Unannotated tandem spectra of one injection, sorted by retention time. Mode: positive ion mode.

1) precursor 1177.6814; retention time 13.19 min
1169.5341/0.58 1173.1169/2.51 1173.6273/1.14 1174.6846/0.85 1175.8167/0.56 1177.6819/100.00

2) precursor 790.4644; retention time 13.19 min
367.8679/2.73 428.2780/2.25 670.9914/0.99 709.0616/1.65 710.0829/1.29 752.9955/3.41 753.3430/3.50 774.4116/3.02 779.4351/0.93 780.8783/3.53 784.0438/3.54 784.5731/4.28 784.7173/3.63 784.7764/1.54 785.7783/3.46 786.5836/3.46 787.4279/1.82 787.9941/2.77 788.3287/3.45 788.8139/7.89 788.9445/1.13 790.4663/100.00

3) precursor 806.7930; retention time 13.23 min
188.1014/1.44 358.1807/0.80 598.1558/1.61 633.0354/1.09 677.6865/0.55 680.9568/0.59 740.5060/1.06 746.5510/1.83 755.7164/2.37 773.4800/2.87 796.8052/2.86 801.1552/2.90 801.2711/0.67 802.8402/2.87 803.5023/2.87 804.6808/2.81 804.7576/2.86 805.0959/2.85 806.7917/100.00

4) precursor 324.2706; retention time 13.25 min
81.0461/1.32 117.0555/1.89 118.0551/3.89 197.0762/0.51 244.1878/0.71 279.0932/1.86 288.1512/1.81 289.1178/2.48 292.0048/0.58 324.2700/100.00

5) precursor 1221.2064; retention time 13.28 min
859.5638/0.67 1169.1755/1.55 1175.5679/3.79 1206.3298/2.63 1213.6284/3.79 1213.7712/0.69 1214.4027/0.84 1217.9421/3.78 1221.2043/100.00

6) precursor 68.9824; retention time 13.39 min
68.9489/5.55 69.0403/100.00 69.0556/19.71 69.0760/6.22 69.1193/11.77

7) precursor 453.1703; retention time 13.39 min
155.0802/5.08 165.0363/3.76 165.0755/9.28 195.0649/2.17 274.2213/5.87 281.1031/7.98 315.1035/13.82 328.0147/2.17 331.2601/2.77 333.0857/4.32 333.1140/15.53 345.9360/2.69 434.2514/5.63 435.1599/100.00 453.1718/64.31

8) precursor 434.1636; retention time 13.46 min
73.0611/2.54 105.0686/2.86 142.8505/1.06 265.1646/1.34 283.1893/2.45 367.2125/2.42 389.1898/2.47 402.8468/1.30 414.1750/4.18 414.2105/0.93 416.2294/1.49 417.2361/0.78 418.0882/0.51 429.7300/0.54 430.6591/5.48 434.1631/100.00

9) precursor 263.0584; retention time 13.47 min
57.0706/100.00 81.0751/5.66 84.9581/28.37 119.0827/26.29 134.9399/32.71 168.9791/19.24 183.0688/14.93 184.0979/56.74 193.1346/29.91 198.9100/18.36 198.9396/73.19 198.9642/7.39 199.1200/32.42 199.2284/7.99 200.1614/10.39 210.1115/21.18 212.8757/31.79 215.2185/14.94 219.8952/18.91 230.9524/16.60 231.0487/25.20 249.0633/28.34

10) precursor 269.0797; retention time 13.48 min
93.0675/47.31 111.0735/37.23 121.1040/87.26 123.0067/58.15 129.0700/90.92 130.8874/67.92 134.9462/100.00 136.9339/16.27 140.9868/17.47 145.0986/42.92 146.9365/36.87 190.9386/11.38 201.0029/18.47 205.0547/32.10 207.1777/13.24 218.9374/13.07 219.0024/9.86 227.2143/67.29 234.0162/10.91 234.1864/26.86 243.9139/60.40 250.9423/34.45

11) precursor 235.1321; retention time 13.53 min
70.9786/23.18 73.0244/10.71 95.0854/32.62 142.9834/12.12 160.9650/14.00 193.8870/16.38 203.0190/11.78 216.9391/6.16 235.1295/100.00

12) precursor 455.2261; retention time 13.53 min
58.0430/14.06 75.0438/15.26 119.0848/12.98 129.0526/8.91 133.0859/17.77 177.1101/8.60 215.0378/10.81 253.1756/17.69 267.1596/10.79 309.1521/10.27 321.1254/19.56 323.0673/10.02 323.1446/8.98 332.9020/10.00 335.0992/23.38 342.1473/18.09 368.3003/15.25 372.8410/8.29 404.2570/12.05 409.1128/10.05 420.2619/11.12 455.2260/100.00

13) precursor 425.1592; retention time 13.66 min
62.9790/5.22 83.0476/9.03 119.0516/5.08 137.0563/14.22 163.0145/7.54 167.0369/4.61 175.0502/8.36 197.0724/5.05 210.1508/7.68 243.1363/12.26 334.8982/6.97 338.9090/5.35 345.2040/7.64 349.1207/5.03 351.2101/5.02 356.3629/4.71 362.9190/6.00 367.9090/4.80 371.0475/7.43 378.3601/9.70 393.1671/5.92 425.1576/100.00

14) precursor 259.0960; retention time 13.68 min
84.9587/99.71 137.0076/40.84 152.8703/43.87 176.9619/35.57 182.9195/100.00 184.0401/52.34 194.8631/63.33 194.9369/68.21 196.9491/43.63 197.0245/61.52 197.1346/14.09 207.0291/41.70 208.9277/51.61 210.9088/47.46 212.9180/46.88 215.1135/37.67 233.0678/20.13 240.9351/24.12 240.9565/39.21 241.1198/27.15 251.9988/52.10 259.0949/22.23

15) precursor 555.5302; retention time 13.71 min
256.2660/12.92 281.2673/4.01 282.2617/100.00 555.5305/80.13

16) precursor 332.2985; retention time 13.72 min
89.0729/3.22 102.0882/2.47 114.0692/2.68 177.9939/4.40 238.9220/2.31 256.2640/19.87 256.9945/1.81 267.0977/2.17 274.2747/8.91 282.2615/87.70 300.2702/4.32 332.2981/100.00

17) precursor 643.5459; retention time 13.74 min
83.0485/3.23 89.0580/2.15 113.0781/5.76 209.1313/2.55 274.2742/13.79 281.2639/2.89 282.2622/100.00 283.2613/9.56 300.2730/6.82 301.2685/3.52 325.2732/2.64 326.2673/7.89 344.2794/10.33 369.2827/10.10 370.2750/54.74 371.2749/3.21 607.5218/43.68 608.5418/3.45 610.8403/2.07 625.5372/2.34 634.1451/6.28

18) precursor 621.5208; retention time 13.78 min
73.0275/4.18 80.0560/4.43 87.0452/14.80 89.0598/9.46 103.0767/2.74 124.0843/7.53 133.0875/7.99 146.0990/4.76 159.0850/6.77 177.1147/7.14 291.1738/10.88 312.2273/5.19 321.2547/3.24 322.2537/100.00 323.2543/16.73 361.2841/4.74 412.9887/3.81 425.2258/4.22 534.8364/3.39 554.0204/3.00 558.0618/3.31 603.5061/33.00

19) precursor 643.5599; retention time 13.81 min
67.0126/2.77 81.0327/2.95 89.0594/3.75 91.0615/3.04 93.0686/2.18 133.0840/4.74 135.0791/2.60 207.1414/2.57 256.2673/10.33 282.2595/23.41 300.2805/3.28 325.2942/8.17 326.2882/100.00 327.2894/13.77 327.3245/3.14 344.2969/9.70 370.2730/7.07 371.2735/2.85 553.7697/2.51 607.5215/3.44 623.1066/2.41 625.5526/10.31

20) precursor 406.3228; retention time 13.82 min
70.0646/1.96 111.0429/6.03 132.1008/2.11 137.1303/2.44 150.0834/1.62 158.0846/2.76 158.1016/2.10 256.2625/13.64 282.2577/3.27 285.1807/3.67 292.1530/2.74 300.2870/22.60 301.2919/2.32 326.2844/8.72 342.9085/1.81 343.3021/2.81 344.2961/32.54 362.3290/7.75 387.1682/1.70 388.3095/13.84 389.2986/2.85 406.3282/100.00

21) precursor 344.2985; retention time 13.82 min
55.0517/2.84 88.0746/3.61 104.9905/4.12 110.1038/3.00 204.8898/2.09 205.8933/2.07 230.9976/5.43 256.2662/100.00 257.2668/5.95 261.8815/3.43 294.9154/2.41 314.0462/2.20 319.0618/3.67 326.2884/40.55 344.2975/94.43

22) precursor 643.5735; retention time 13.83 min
89.0618/10.39 95.0447/4.75 102.0676/12.06 108.0877/5.75 109.0567/5.64 133.0852/9.67 135.0819/5.92 143.0690/9.83 158.0964/6.89 164.0923/11.73 172.1164/9.53 177.1106/5.92 209.1167/5.81 256.2606/5.60 265.1611/7.28 282.2619/12.88 325.2882/8.01 326.2868/100.00 327.2922/6.74 377.1364/5.54 607.5151/7.79 625.5488/7.20

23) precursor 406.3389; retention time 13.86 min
70.0648/4.27 72.0828/5.09 80.9464/2.51 102.0883/5.34 121.0630/2.99 121.1011/3.20 256.2647/21.26 274.2762/4.22 284.2253/3.05 300.2919/100.00 301.2940/3.65 344.3053/35.97 345.3109/4.21 362.3203/3.93 370.3145/10.31 388.3128/13.18

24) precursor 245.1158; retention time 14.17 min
84.9617/54.74 85.0616/32.20 131.0814/25.90 135.0064/29.54 138.9138/51.66 140.9194/48.44 150.1335/8.89 152.9996/9.84 183.0135/45.58 194.9695/14.04 197.0302/100.00 203.1024/9.37 206.0687/30.69 206.0838/11.62 208.0303/29.35 208.0479/9.69 212.8620/7.49 212.9865/16.71 213.0237/77.05 226.9070/39.79 230.9331/11.48 245.1125/19.35

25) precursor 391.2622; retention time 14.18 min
84.0531/10.31 125.0591/13.99 135.1181/9.83 149.0232/8.83 175.1066/11.33 224.9828/8.56 243.0979/8.13 259.0808/5.13 276.8892/13.79 289.2207/9.33 290.9456/5.91 291.1578/16.28 294.8980/6.13 304.2368/9.19 305.2352/8.15 327.1064/4.55 331.1872/9.45 341.1245/15.28 351.9206/17.07 359.2253/7.12 373.0574/10.41 391.2566/100.00

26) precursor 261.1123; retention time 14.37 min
82.9975/88.02 83.0161/15.11 135.0797/31.75 137.0566/53.86 149.0971/76.65 151.0165/37.95 154.9999/15.38 186.0655/21.18 191.0684/20.99 197.1918/15.58 197.9160/84.85 197.9649/8.69 198.9388/30.53 206.9067/11.12 210.9276/28.01 217.0372/23.36 217.1042/19.73 224.9042/90.15 242.8700/16.94 243.1985/25.24 259.1503/22.40 261.1119/100.00

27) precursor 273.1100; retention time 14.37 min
76.0363/77.20 84.9603/100.00 88.0719/26.46 114.9738/12.73 160.9752/25.54 167.9808/10.28 179.9246/78.76 182.8774/18.86 194.9063/40.50 194.9839/29.30 195.1237/80.27 198.1073/63.38 204.9609/45.56 208.9176/32.42 208.9433/12.78 223.9749/53.76 236.9278/17.80 241.1400/41.02 242.1041/67.38 245.7216/12.02 255.2502/67.14 273.1116/54.74

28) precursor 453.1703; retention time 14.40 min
51.0701/1.94 73.0252/4.81 89.0569/2.76 183.0408/5.83 186.2186/6.95 189.0436/9.79 210.1854/12.40 214.2512/3.86 242.2897/3.46 251.1553/5.31 289.2347/4.89 295.0660/5.42 319.0808/4.68 351.1675/2.27 352.0970/11.16 367.1967/3.30 389.0375/2.19 403.1116/2.52 403.2163/4.81 407.8386/4.24 425.1552/3.12 453.1704/100.00

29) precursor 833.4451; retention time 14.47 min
73.0640/3.44 80.9502/3.39 89.0602/7.70 109.0648/3.55 133.0852/2.91 232.1256/2.79 248.8780/3.73 271.1557/2.14 437.1945/100.00 438.1992/3.86 479.2635/2.42 545.8063/3.01 653.2753/2.08 813.4180/2.19

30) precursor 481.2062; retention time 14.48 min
69.0684/14.27 80.0551/8.44 89.0578/7.97 146.0943/8.47 147.0678/14.72 165.0837/7.79 176.9344/7.78 195.1010/9.10 210.1181/7.65 300.1519/12.10 317.1436/29.88 329.1188/20.80 331.1350/8.70 347.1284/11.38 387.1885/10.53 393.1957/8.61 405.1967/7.70 428.7310/14.65 435.2072/55.96 435.2507/9.56 463.1933/100.00 481.2057/96.19

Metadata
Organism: Mus musculus
MS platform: 6545 Q-TOF LC/MS
Run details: treatment: ARDS, LPS; latitude and longitude as deposited: 40.00 N, 83.02 W; material: bronchoalveolar lavage fluid; health: ARDS; extract: chloroform-methanol-water (1:3:1)
Title: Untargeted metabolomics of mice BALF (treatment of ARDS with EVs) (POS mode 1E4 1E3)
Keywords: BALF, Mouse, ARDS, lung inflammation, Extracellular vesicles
